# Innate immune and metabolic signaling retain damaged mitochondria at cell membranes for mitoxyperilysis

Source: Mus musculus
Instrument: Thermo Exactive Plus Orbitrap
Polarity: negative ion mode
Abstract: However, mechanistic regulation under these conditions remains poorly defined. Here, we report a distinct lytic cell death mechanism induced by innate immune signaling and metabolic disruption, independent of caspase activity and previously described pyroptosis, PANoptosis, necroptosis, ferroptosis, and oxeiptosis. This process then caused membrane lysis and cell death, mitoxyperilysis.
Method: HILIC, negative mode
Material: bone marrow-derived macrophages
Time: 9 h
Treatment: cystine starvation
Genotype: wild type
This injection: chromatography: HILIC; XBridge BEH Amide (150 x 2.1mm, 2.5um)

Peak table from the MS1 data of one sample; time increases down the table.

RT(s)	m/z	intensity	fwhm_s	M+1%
1039	119.9728	5.4e4	23	-
1041	390.0335	5.7e5	101	-
1041	696.0524	3.6e5	18	-
1041	778.0563	3.3e5	14	-
1041	510.0616	3.2e5	11	-
1041	178.0067	2.7e5	14	-
1041	860.0605	2.1e5	9	-
1041	231.9913	1.6e5	14	-
1043	418.1118	9.6e5	11	-
1043	856.0830	8.7e5	21	28
1043	91.6327	7.3e5	48	-
1043	385.0729	7.2e5	11	-
1043	501.1929	7.2e5	9	-
1043	606.1630	6.9e5	11	-
1043	298.1020	6.4e5	7	-
1043	89.0242	6.1e5	23	-
1043	405.0865	5.2e5	7	-
1043	445.0937	4.9e5	9	-
1043	82.0031	4.2e5	21	-
1043	155.0017	1.7e5	18	-
1043	429.0620	1.7e5	21	-
1043	867.5653	1.4e5	16	-
1043	99.0087	6.3e4	21	-
1046	826.0707	1.2e6	11	22
1046	229.0805	7.3e5	9	-
1046	216.0989	7.3e5	7	-
1046	145.0619	7.0e5	9	-
1046	328.1125	6.7e5	9	-
1046	467.0756	3.0e5	9	-
1046	113.0244	2.5e5	11	-
1046	420.1092	2.5e5	16	-
1046	119.0349	2.5e5	14	-
1046	401.0416	2.0e5	32	-
1046	87.0084	1.8e5	11	-
1046	71.0134	1.7e5	11	-
1046	125.9003	1.6e5	11	-
1046	347.0537	6.6e4	21	-
1048	324.0933	6.3e5	9	-
1048	140.9728	3.3e5	18	-
1048	116.0353	2.3e5	9	-
1048	495.9957	2.3e5	9	-
1048	867.5279	2.1e5	18	-
1048	556.0156	1.6e5	9	-
1048	101.0607	1.5e5	23	-
1048	530.0704	1.5e5	16	-
1048	448.0679	1.4e5	23	-
1050	215.0650	6.1e5	14	-
1050	377.9926	2.7e5	9	-
1050	459.9953	2.0e5	7	-
1050	141.0505	1.5e5	32	-
1050	130.0872	5.9e4	16	-
1052	894.0596	1.1e6	14	25
1052	325.0630	5.5e5	7	-
1052	886.5540	4.1e5	11	-
1052	571.0727	3.3e5	7	-
1052	541.9978	2.3e5	9	-
1052	131.9834	2.2e5	14	-
1052	756.5451	1.6e5	14	-
1052	215.0102	8.0e4	16	-
1052	887.0563	7.7e4	9	-
1052	390.0004	6.5e4	18	-
1055	161.0568	8.9e5	16	-
1055	184.0591	4.7e5	9	-
1055	407.0657	3.4e5	9	-
1055	826.5218	2.1e5	21	-
1055	746.0250	1.9e5	21	-
1055	140.9815	9.1e4	55	-
1055	63.1686	5.4e4	18	-
1057	255.1098	5.9e5	12	-
1057	613.0034	4.7e5	23	-
1057	131.0463	2.8e5	14	-
1057	245.1142	2.5e5	7	-
1057	99.0064	2.4e5	23	-
1059	842.0631	1.1e6	9	-
1059	437.0763	9.6e5	9	-
1059	355.0735	9.4e5	9	-
1059	427.0134	9.1e5	25	-
1059	228.0488	8.9e5	9	-
1059	519.0790	6.4e5	9	-
1059	601.0824	4.3e5	9	-
1059	361.9960	3.7e5	14	-
1059	777.0114	3.7e5	18	-
1059	102.0560	2.8e5	9	-
1059	859.0158	2.1e5	25	-
1059	861.0597	1.8e5	9	-
1059	565.0482	1.3e5	41	-
1062	314.0969	7.6e5	12	-
1062	824.0547	7.1e5	12	-
1062	284.0862	4.6e5	7	-
1062	478.1028	3.4e5	9	-
1062	396.1002	3.4e5	12	-
1062	591.0201	2.2e5	28	-
1062	649.0107	1.9e5	21	-
1062	141.0402	9.0e4	25	-
1064	202.0832	5.9e5	9	-
1064	483.0446	1.9e5	39	-
1064	368.1915	1.9e5	9	-
1064	374.0055	1.7e5	9	-
1064	410.0481	1.7e5	7	-
1064	140.9826	1.5e5	23	-
1064	72.3213	1.5e5	147	-
1066	890.1422	8.2e5	9	-
1066	155.0326	2.7e5	110	-
1066	286.1882	2.3e5	16	-
1066	567.0065	1.9e5	25	-
1066	860.0612	1.8e5	30	-
1069	719.0855	9.7e5	11	20
1069	421.1262	9.3e5	12	-
1069	637.0817	9.0e5	16	20
1069	801.0898	6.9e5	11	-
1069	246.0415	6.1e5	21	-
1069	563.1509	5.3e5	7	-
1069	695.0070	4.5e5	21	-
1069	405.0316	4.1e5	25	-
1069	140.9987	3.4e5	25	-
1069	141.0607	3.3e5	28	-
1069	801.0222	2.9e5	18	-
1069	719.0186	2.5e5	16	-
1069	473.0065	2.3e5	14	-
1069	533.0271	2.2e5	9	-
1069	403.0003	2.2e5	11	-
1069	265.0746	2.1e5	14	-
1069	691.1900	1.9e5	51	-
1069	428.0174	8.4e4	18	-
1069	140.9853	7.4e4	37	-
1069	386.8259	7.0e4	41	-
1071	662.0505	1.2e6	9	-
1071	369.0219	1.1e6	14	-
1071	345.0105	1.0e6	25	16
1071	273.1202	9.6e5	9	-
1071	532.0429	9.3e5	16	8
1071	127.0513	6.8e5	14	-
1071	451.0246	6.3e5	11	-
1071	509.0157	5.6e5	21	-
1071	510.0617	4.8e5	18	-
1071	82.0031	4.8e5	23	-
1071	778.0564	4.8e5	14	-
1071	530.9980	4.2e5	23	-
1071	450.0404	4.2e5	14	-
1071	555.0107	4.0e5	11	-
1071	164.0388	3.9e5	21	-
1071	637.0144	3.5e5	14	-
1071	211.0014	3.4e5	14	-
1071	838.5079	3.0e5	16	-
1071	134.0473	3.0e5	23	-
1071	171.0064	2.7e5	11	-
1071	645.1544	2.7e5	12	-
1071	413.0530	2.4e5	11	-
1071	883.0937	2.4e5	9	-
1071	756.5043	2.2e5	21	-
1071	727.1586	1.8e5	7	-
1071	495.0557	1.6e5	9	-
1071	368.0376	1.4e5	23	-
1071	292.1664	8.0e4	14	-
1073	428.0589	1.2e6	18	12
1073	424.8984	1.1e6	16	-
1073	236.0152	1.1e6	9	-
1073	342.8954	9.7e5	14	-
1073	506.9011	8.7e5	16	-
1073	797.0050	8.4e5	30	52
1073	755.9599	6.9e5	9	-
1073	614.0487	6.8e5	16	23
1073	318.0180	6.5e5	9	-
1073	879.0084	6.1e5	18	-
1073	673.9562	6.1e5	23	-
1073	837.9649	5.5e5	14	-
1073	646.0311	5.1e5	7	-
1073	400.0215	4.6e5	11	-
1073	564.0281	4.3e5	11	-
1073	696.0525	4.2e5	18	-
1073	482.0242	4.2e5	9	-
1073	260.8921	4.0e5	14	-
1073	856.9000	3.9e5	14	-
1073	214.0334	3.1e5	9	-
1073	673.9979	3.0e5	39	-
1073	308.0984	2.9e5	28	-
1073	160.9622	2.9e5	25	-
1073	258.9131	2.8e5	21	-
1073	633.4548	2.6e5	16	-
1073	580.9585	2.4e5	34	-
1073	402.9167	2.3e5	14	-
1073	482.2543	2.2e5	21	-
1073	810.0399	2.1e5	7	-
1073	485.0033	1.7e5	37	-
1073	154.9284	1.6e5	9	-
1073	62.1868	6.9e4	18	-
1076	300.0812	8.0e5	7	-
1076	588.9049	6.9e5	16	-
1076	242.9649	5.2e5	23	-
1076	339.0784	4.6e5	9	-
1076	670.9090	4.0e5	18	-
1076	728.0358	3.8e5	9	-
1076	774.8962	3.7e5	18	-
1076	340.9164	3.6e5	16	-
1076	268.1049	3.1e5	9	-
1076	752.9147	3.1e5	9	-
1076	621.9624	2.7e5	14	-
1076	247.9706	2.6e5	9	-
1076	298.9315	1.6e5	18	-
1076	350.9450	8.2e4	21	-
